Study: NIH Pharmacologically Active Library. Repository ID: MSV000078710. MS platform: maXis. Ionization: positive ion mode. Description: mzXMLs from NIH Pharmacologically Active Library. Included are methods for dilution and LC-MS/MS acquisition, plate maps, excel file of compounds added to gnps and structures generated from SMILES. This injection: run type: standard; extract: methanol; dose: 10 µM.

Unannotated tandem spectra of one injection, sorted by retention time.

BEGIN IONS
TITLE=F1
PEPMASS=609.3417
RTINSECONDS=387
609.345 999
537.353 312
256.048 301
393.321 284
398.997 272
102.090 267
255.100 261
284.123 261
332.233 261
368.350 261
354.086 255
283.259 244
518.821 238
606.388 238
502.053 233
160.985 227
259.016 221
605.402 221
158.961 216
301.139 204
607.294 187
142.056 176
311.304 170
225.852 159
385.224 153
419.212 153
440.424 148
237.977 136
607.377 136
517.118 102
177.820 68
END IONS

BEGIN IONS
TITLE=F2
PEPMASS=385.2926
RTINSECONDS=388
309.207 999
129.053 872
239.090 825
261.137 682
313.213 666
368.350 634
223.099 603
228.055 571
264.904 555
268.026 523
275.279 523
150.847 507
216.039 507
285.060 507
157.060 476
382.408 444
324.235 317
263.904 206
END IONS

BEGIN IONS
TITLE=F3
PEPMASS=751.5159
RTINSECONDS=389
751.520 999
261.157 154
375.107 145
296.994 142
411.768 142
235.152 139
735.243 136
609.351 133
335.050 130
589.813 127
413.284 125
736.555 125
385.243 122
392.859 122
557.107 122
301.093 119
321.057 119
735.486 119
391.736 116
464.391 116
259.981 113
567.528 113
709.010 113
457.218 110
214.885 107
258.836 107
747.480 107
309.208 101
390.169 101
289.113 98
368.355 98
422.904 98
710.363 98
445.753 95
446.792 95
577.901 95
END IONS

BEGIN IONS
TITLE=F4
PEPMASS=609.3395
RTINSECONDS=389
609.339 999
311.298 101
368.353 93
123.116 73
607.323 62
466.302 60
174.129 58
321.247 53
312.300 52
535.841 48
257.088 46
327.829 46
583.037 46
325.196 44
325.277 42
347.176 42
246.930 41
302.320 41
328.319 41
605.432 41
315.801 40
369.352 40
411.219 40
577.122 40
184.885 39
606.435 39
587.110 38
227.173 37
402.831 37
413.021 37
305.161 36
309.206 36
351.044 36
152.199 34
432.743 34
478.923 34
END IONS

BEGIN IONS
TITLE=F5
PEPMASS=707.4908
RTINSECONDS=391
707.491 999
156.905 222
424.305 190
159.111 169
409.139 169
598.317 162
656.372 162
310.212 155
327.814 148
329.236 148
377.319 148
371.170 144
484.461 144
639.387 144
213.025 141
297.066 137
579.970 137
295.018 134
689.072 130
141.062 127
335.192 127
414.215 123
378.193 120
472.978 120
579.462 116
580.013 116
243.070 113
368.353 113
490.874 113
532.942 113
423.342 109
534.114 109
622.012 102
296.099 95
311.293 95
599.725 95
END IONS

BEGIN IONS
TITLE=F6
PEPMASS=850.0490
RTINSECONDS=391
807.995 999
809.000 596
320.927 352
328.972 339
676.001 296
304.303 210
564.979 206
809.077 206
319.938 201
535.799 193
431.225 189
358.779 184
634.945 184
158.963 180
227.002 180
254.970 180
695.010 180
685.424 176
735.044 176
377.230 171
836.969 171
180.976 163
415.062 163
431.949 163
162.040 159
808.104 159
544.862 154
712.975 154
337.953 150
575.068 146
676.974 146
686.447 146
360.802 141
477.956 141
583.960 141
636.978 141
END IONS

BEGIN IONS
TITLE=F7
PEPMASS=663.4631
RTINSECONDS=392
663.464 999
383.139 155
495.272 98
552.332 78
133.061 77
327.079 75
440.767 74
551.364 74
608.349 71
320.807 69
643.818 69
328.077 65
551.330 64
177.123 62
375.153 62
389.273 61
392.070 61
496.282 61
421.346 59
648.660 59
298.855 58
301.131 58
386.248 56
230.902 53
265.835 52
376.813 52
393.289 52
479.240 52
405.195 51
553.004 49
563.382 49
278.900 48
328.871 46
398.914 46
659.502 46
428.094 45
END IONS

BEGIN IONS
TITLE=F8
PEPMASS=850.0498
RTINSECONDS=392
808.000 999
809.014 364
675.993 203
543.973 200
809.999 179
836.554 159
395.079 150
447.507 147
829.861 144
271.003 138
306.267 135
288.001 132
461.996 132
750.524 132
340.082 129
175.994 123
182.977 123
370.967 123
418.805 123
355.068 120
545.620 120
762.211 120
431.957 115
673.173 115
520.368 112
552.012 112
282.057 109
305.154 109
563.948 109
553.111 106
451.956 103
459.412 103
538.396 103
808.341 103
803.228 100
319.945 97
END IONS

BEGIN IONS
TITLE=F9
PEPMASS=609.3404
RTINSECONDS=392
609.339 999
607.322 625
237.063 345
160.866 333
311.302 333
214.113 315
559.034 315
355.150 310
299.055 304
353.255 292
279.243 286
407.333 286
430.865 280
369.359 275
102.092 263
151.113 263
605.882 257
203.169 251
606.414 245
311.082 234
450.805 222
183.044 210
215.113 210
328.828 199
386.240 199
413.268 199
133.992 193
447.259 193
365.806 187
558.592 181
606.745 181
329.232 169
378.832 164
520.563 158
604.746 146
277.151 140
END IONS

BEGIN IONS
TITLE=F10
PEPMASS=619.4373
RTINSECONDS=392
619.438 999
437.237 133
135.008 108
617.410 101
262.925 97
362.316 89
369.015 89
267.183 87
540.013 80
313.125 78
479.650 73
338.850 71
279.129 67
555.604 67
503.897 66
370.906 64
390.055 64
559.354 64
569.563 64
111.042 62
253.070 62
469.962 62
341.191 60
307.826 58
475.991 57
554.428 55
617.479 55
366.023 53
536.615 53
614.639 53
299.920 51
323.913 48
438.238 48
615.547 48
599.291 46
469.492 42
END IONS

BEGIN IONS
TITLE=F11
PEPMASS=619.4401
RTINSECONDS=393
619.437 999
103.987 73
288.886 69
456.018 64
292.245 63
388.179 62
367.861 60
377.211 56
517.091 56
613.721 56
134.087 55
415.241 55
271.029 54
399.001 54
519.406 54
568.657 54
103.024 53
255.323 53
393.992 52
339.297 50
362.942 49
309.281 48
423.142 48
219.084 47
293.253 47
236.972 46
550.255 46
279.159 45
533.746 45
311.985 43
438.227 43
442.796 43
406.960 42
600.476 42
617.394 42
447.288 41
END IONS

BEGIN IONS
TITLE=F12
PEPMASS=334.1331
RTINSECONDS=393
238.098 999
197.080 711
186.090 635
292.103 550
226.097 525
266.132 525
253.144 500
184.110 432
143.014 423
145.006 423
199.076 398
146.992 390
275.111 390
164.114 372
291.117 372
158.101 364
212.105 364
239.096 364
128.058 356
132.059 356
221.059 356
290.112 356
162.090 347
214.092 347
117.070 339
126.052 339
175.941 339
196.069 339
120.085 330
123.120 330
144.018 330
174.963 330
228.128 330
260.119 330
316.116 313
154.061 305
END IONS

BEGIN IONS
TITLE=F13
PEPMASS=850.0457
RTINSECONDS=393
807.990 999
809.017 195
135.003 188
543.929 188
734.671 181
454.970 177
472.407 173
173.995 162
468.255 159
197.004 155
340.912 155
352.855 155
355.067 155
694.005 155
432.929 151
395.186 147
299.943 144
300.071 144
456.916 144
789.983 144
222.102 140
825.573 140
289.174 136
427.217 136
226.939 133
451.938 133
622.991 133
515.919 129
162.938 125
293.175 125
530.831 125
543.959 125
686.807 125
748.367 125
781.542 125
359.960 122
END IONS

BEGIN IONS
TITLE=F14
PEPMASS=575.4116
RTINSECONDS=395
575.412 999
221.130 85
112.079 82
364.008 78
475.353 78
109.100 77
393.242 73
306.888 72
187.092 70
501.697 63
195.089 62
248.155 60
305.251 60
393.205 60
424.990 60
301.283 58
394.213 58
218.933 55
371.155 55
377.161 55
312.052 53
507.271 52
254.297 50
285.766 50
305.797 50
142.890 48
245.079 45
560.259 45
423.199 42
436.153 42
573.622 35
456.465 33
474.737 33
401.342 32
476.825 30
END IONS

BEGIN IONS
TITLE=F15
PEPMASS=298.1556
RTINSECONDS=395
242.093 999
298.154 389
199.065 360
197.081 356
145.133 274
185.928 217
212.088 217
120.087 205
196.114 201
184.090 197
189.986 192
173.004 184
124.049 180
107.047 176
136.055 176
154.063 172
173.078 172
226.124 172
106.023 168
141.071 168
148.039 168
184.109 168
191.906 168
255.154 164
123.082 160
135.082 156
139.001 151
214.096 147
105.070 139
119.088 139
155.051 135
197.099 135
122.045 131
167.069 131
212.912 131
184.071 127
END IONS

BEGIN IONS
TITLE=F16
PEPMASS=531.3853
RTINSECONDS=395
531.387 999
136.092 158
361.907 141
350.168 131
454.939 128
113.088 123
279.862 121
175.983 106
167.090 94
244.883 94
259.192 91
343.220 91
394.122 91
275.124 86
291.157 86
397.246 86
528.604 86
242.153 81
460.133 79
135.003 76
310.181 76
317.749 76
320.918 76
413.357 76
453.942 74
516.810 69
291.184 67
333.351 62
386.796 57
247.237 52
528.444 49
458.491 44
346.947 35
459.139 30
299.337 27
END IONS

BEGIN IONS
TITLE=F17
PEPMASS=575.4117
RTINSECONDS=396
575.408 999
377.126 306
463.328 285
372.168 269
439.844 269
457.396 269
209.090 236
542.426 231
202.126 226
540.351 215
542.245 210
401.079 204
435.355 199
263.096 193
284.965 193
185.142 183
236.922 183
263.203 183
364.076 183
226.957 177
226.181 166
364.179 166
393.206 166
158.913 161
465.756 161
545.959 156
565.959 156
480.448 134
185.240 129
268.952 129
409.775 129
557.929 102
223.096 97
313.016 91
265.137 86
364.145 86
END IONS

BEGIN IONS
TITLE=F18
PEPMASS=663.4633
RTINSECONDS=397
663.465 999
383.143 321
495.261 304
439.201 295
315.150 286
171.119 260
362.203 233
349.427 224
320.864 211
484.080 211
312.259 202
327.075 198
455.725 189
139.135 185
302.136 185
150.053 180
496.308 176
487.796 172
589.567 167
466.491 163
526.611 163
530.189 163
496.271 158
554.404 158
609.380 158
381.222 154
497.269 154
429.070 150
511.413 150
284.922 145
443.277 145
476.178 145
479.127 141
552.325 141
623.050 141
275.200 136
END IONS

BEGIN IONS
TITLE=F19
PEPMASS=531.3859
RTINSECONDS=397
531.389 999
137.135 193
529.108 182
221.094 170
429.285 166
234.841 159
483.739 159
304.119 151
152.998 148
350.176 148
251.180 144
305.147 136
184.893 132
453.930 129
134.982 117
196.990 110
259.076 110
528.234 95
524.790 91
445.127 72
503.227 68
327.926 57
END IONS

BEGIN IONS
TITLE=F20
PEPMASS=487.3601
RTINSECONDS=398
487.359 999
225.143 91
485.114 85
453.730 77
163.057 75
472.161 69
242.190 60
247.121 60
485.750 57
170.163 56
248.820 56
323.111 56
149.138 53
334.064 53
437.197 53
287.845 50
443.998 48
458.159 48
175.914 47
401.171 47
237.134 45
376.203 45
308.001 44
100.937 42
388.383 41
305.157 39
315.200 38
251.795 35
181.183 32
256.189 32
485.342 18
END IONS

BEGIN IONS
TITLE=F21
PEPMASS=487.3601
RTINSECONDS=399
487.359 999
231.165 182
361.919 182
128.954 175
428.704 165
184.880 161
349.286 161
132.981 158
172.116 158
279.888 158
305.161 151
359.239 147
164.915 140
297.069 140
237.100 133
466.418 133
472.217 133
346.146 130
425.676 130
230.820 126
389.026 126
365.152 123
372.180 123
484.492 123
280.815 116
387.058 116
456.350 116
325.261 112
346.172 112
458.227 112
431.196 109
459.348 109
210.994 102
435.210 102
289.712 70
419.172 70
END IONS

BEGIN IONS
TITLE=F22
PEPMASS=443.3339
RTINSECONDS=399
443.331 999
243.884 111
179.110 104
383.226 98
224.010 94
166.920 91
334.071 87
353.177 87
357.137 87
258.187 83
376.384 83
363.196 79
411.175 77
191.143 74
278.077 74
320.758 72
159.119 68
221.752 68
412.265 68
190.126 64
200.080 62
401.175 53
371.194 49
438.097 47
187.059 40
404.079 21
END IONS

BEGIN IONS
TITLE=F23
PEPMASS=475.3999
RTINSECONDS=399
137.009 999
121.015 554
139.008 516
153.011 382
132.985 337
223.115 325
184.896 318
150.012 305
127.076 299
363.181 293
118.938 274
364.160 274
173.007 267
172.011 261
393.199 261
153.999 255
473.347 255
240.156 248
305.164 248
348.859 248
399.236 229
202.062 216
205.100 216
118.994 210
323.233 210
360.198 210
135.010 204
143.090 204
121.105 197
149.029 197
164.918 191
241.105 191
109.067 172
465.898 159
472.312 159
111.099 153
END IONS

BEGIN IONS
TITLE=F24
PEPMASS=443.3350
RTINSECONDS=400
443.335 999
436.948 176
149.970 144
230.077 144
147.084 140
171.106 140
311.248 140
98.975 137
369.210 133
218.889 122
295.107 122
321.210 122
184.891 119
319.134 119
430.209 111
423.416 108
229.118 86
401.139 79
414.941 65
241.274 54
118.097 50
232.213 50
439.201 47
END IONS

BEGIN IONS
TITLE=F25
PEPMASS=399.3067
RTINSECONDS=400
399.309 999
163.154 175
379.317 175
217.050 140
254.144 134
259.121 130
311.188 130
350.276 130
200.793 127
283.258 127
307.216 121
214.031 111
244.170 111
384.193 102
201.929 99
275.976 89
146.997 80
397.365 73
384.275 54
343.091 48
281.155 38
END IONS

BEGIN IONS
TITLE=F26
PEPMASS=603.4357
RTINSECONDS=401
313.209 999
299.076 560
349.223 514
281.118 504
329.239 504
218.101 476
162.976 439
314.229 439
214.990 430
584.836 430
209.997 411
429.780 411
230.902 392
236.969 392
286.213 392
323.225 392
257.155 383
264.014 383
283.955 383
210.985 373
257.072 373
402.452 373
129.051 364
343.235 364
378.767 364
398.290 364
351.171 355
217.969 336
221.151 336
418.793 336
449.180 336
482.256 336
403.275 327
178.993 318
303.085 318
226.945 308
END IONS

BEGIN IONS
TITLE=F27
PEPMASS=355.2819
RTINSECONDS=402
140.144 999
266.267 978
289.916 958
209.931 938
287.187 917
197.012 897
227.098 897
230.240 876
271.049 815
244.846 775
197.035 652
258.164 632
145.102 611
313.206 510
292.133 387
211.121 245
END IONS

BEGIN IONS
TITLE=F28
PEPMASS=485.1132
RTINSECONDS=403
482.283 999
300.061 666
485.117 604
184.888 592
291.168 592
304.292 592
195.031 579
201.827 579
122.040 567
232.028 555
155.041 542
251.004 542
371.167 530
145.952 518
248.996 506
200.154 493
427.189 493
459.493 493
209.006 469
285.833 419
293.908 419
254.148 395
285.188 370
277.128 358
282.054 358
481.667 358
290.842 333
333.806 321
418.288 308
238.930 284
383.153 259
303.061 111
END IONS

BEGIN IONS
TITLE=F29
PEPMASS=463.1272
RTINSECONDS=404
225.044 999
208.032 695
165.985 456
354.341 456
171.969 448
149.043 424
226.042 424
248.991 400
445.783 392
268.996 384
267.011 376
194.026 368
196.094 368
207.034 368
137.100 352
223.063 352
420.208 352
193.021 344
385.900 344
281.051 336
156.078 328
265.012 328
342.019 328
299.060 320
283.047 312
209.008 304
227.039 304
255.969 304
285.013 296
243.030 288
269.838 288
193.993 280
110.944 272
229.018 272
266.991 272
282.050 272
END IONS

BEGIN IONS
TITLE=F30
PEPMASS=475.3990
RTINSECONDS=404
121.013 999
153.006 734
171.013 632
473.355 529
121.035 487
150.031 478
122.009 461
129.834 444
137.006 410
313.199 410
473.322 401
359.971 393
123.014 384
258.862 384
242.106 376
355.792 376
399.133 350
399.312 350
155.016 341
159.004 341
309.200 341
457.316 333
338.905 324
253.913 316
315.157 316
323.214 316
140.998 307
269.112 307
184.885 290
199.945 290
247.206 290
303.051 290
139.003 265
241.070 256
441.356 248
391.291 239
END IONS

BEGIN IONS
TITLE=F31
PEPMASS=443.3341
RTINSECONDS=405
443.335 999
140.028 226
280.168 218
107.048 172
324.977 165
225.042 161
359.058 157
225.828 153
272.010 153
282.886 149
173.062 138
189.161 138
437.185 138
377.230 119
341.018 115
286.914 103
323.247 92
440.522 77
357.280 31
END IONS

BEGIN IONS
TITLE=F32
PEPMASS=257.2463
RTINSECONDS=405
244.169 999
245.170 292
211.931 249
160.914 227
174.064 214
189.125 214
245.194 209
161.126 205
228.143 205
171.106 201
172.113 196
198.137 196
128.965 192
156.885 192
164.195 192
170.098 192
159.071 183
244.108 183
216.897 175
100.953 161
230.155 157
132.073 140
171.854 131
163.166 105
173.125 92
175.100 57
101.057 44
245.924 39
END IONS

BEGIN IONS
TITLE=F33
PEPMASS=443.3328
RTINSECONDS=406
443.334 999
116.073 504
313.227 474
341.198 444
425.405 434
239.977 424
133.065 394
439.919 394
440.420 394
107.964 383
150.041 363
360.175 343
331.243 333
349.137 323
300.064 313
324.988 272
162.088 262
158.951 242
354.659 212
382.156 172
END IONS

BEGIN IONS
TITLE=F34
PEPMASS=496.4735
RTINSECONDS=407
396.385 999
193.024 305
397.376 305
440.401 305
226.948 277
229.054 277
256.316 277
356.352 254
339.331 243
123.120 237
493.218 220
203.146 209
422.401 209
205.913 203
340.342 203
398.433 192
468.268 192
493.470 186
153.005 181
369.351 181
455.398 181
156.019 175
302.154 169
494.271 158
357.348 141
184.896 135
251.215 130
346.124 124
398.385 124
247.857 119
494.426 107
464.155 102
128.117 90
404.142 90
345.062 85
461.124 79
END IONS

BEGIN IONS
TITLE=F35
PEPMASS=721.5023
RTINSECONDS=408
721.503 999
231.165 121
242.035 112
518.005 107
237.757 102
276.171 102
373.863 100
360.319 95
545.462 95
306.870 93
653.398 90
263.203 88
247.134 85
443.236 85
557.708 81
605.182 81
641.840 81
111.000 78
525.265 78
109.148 76
547.737 74
607.382 74
702.629 69
608.383 66
333.267 64
439.193 64
530.840 64
682.532 64
167.059 59
497.289 59
675.427 59
685.428 55
540.898 52
631.315 52
645.152 52
560.857 45
END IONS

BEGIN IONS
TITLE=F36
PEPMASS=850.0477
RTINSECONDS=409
807.999 999
675.988 243
266.094 177
736.890 165
192.093 162
563.975 159
191.148 156
322.742 156
355.069 153
369.141 147
233.072 141
430.085 138
683.743 135
807.804 135
225.057 132
608.005 129
655.914 129
254.871 126
309.039 123
415.192 123
291.956 120
283.261 117
299.054 117
471.959 114
676.958 114
685.478 114
319.936 111
363.932 111
373.109 111
321.863 108
339.942 108
359.949 108
685.389 108
693.992 108
209.957 105
260.896 105
END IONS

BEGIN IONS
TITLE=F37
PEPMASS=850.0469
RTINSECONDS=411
807.998 999
675.975 272
320.925 200
352.862 193
523.332 190
500.810 180
223.093 174
226.050 170
270.976 170
319.927 170
133.992 164
239.965 164
246.912 164
268.004 157
339.939 157
242.853 147
285.011 147
234.972 144
377.199 144
386.181 144
281.065 141
290.167 141
356.998 141
543.955 141
656.008 138
808.940 138
376.890 134
609.508 134
685.452 134
809.078 134
331.214 131
372.095 131
563.939 131
164.959 128
536.625 128
349.915 124
END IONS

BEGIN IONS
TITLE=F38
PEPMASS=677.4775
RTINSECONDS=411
677.481 999
607.417 249
269.867 235
270.975 230
439.213 216
100.113 203
222.915 203
379.259 193
184.880 189
539.505 189
477.039 180
440.219 175
286.149 170
204.955 166
228.919 152
419.204 152
448.312 152
551.325 152
675.587 152
664.649 147
326.907 143
496.277 143
552.326 143
593.745 143
548.879 138
673.922 138
296.850 134
343.297 129
650.009 129
341.224 124
456.512 120
566.277 120
655.455 115
247.284 110
344.183 110
352.933 110
END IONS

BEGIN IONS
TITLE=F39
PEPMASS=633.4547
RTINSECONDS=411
633.455 999
115.076 141
234.088 134
222.921 131
344.224 129
437.868 127
385.247 124
366.149 122
580.153 115
627.974 115
471.184 112
440.437 110
347.195 105
433.953 105
564.375 105
185.888 100
523.742 98
631.185 96
631.900 93
302.216 91
437.239 91
221.115 88
323.880 86
353.352 86
200.111 84
236.969 84
301.141 84
309.281 84
521.104 81
428.741 79
629.736 79
367.190 76
500.864 76
313.132 74
446.035 74
544.003 74
END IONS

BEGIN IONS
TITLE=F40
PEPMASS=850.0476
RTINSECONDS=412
808.004 999
675.990 267
299.068 249
286.203 168
150.048 162
329.980 156
543.962 153
807.132 150
695.962 144
219.178 141
276.972 141
313.122 141
351.324 141
132.078 138
569.008 138
371.915 132
451.947 132
685.412 132
242.915 129
471.968 129
240.974 126
363.818 123
371.082 120
763.283 120
808.977 117
462.930 114
686.442 114
302.912 111
344.929 111
833.496 111
387.818 108
391.960 108
441.975 108
592.446 108
808.082 108
263.084 105
END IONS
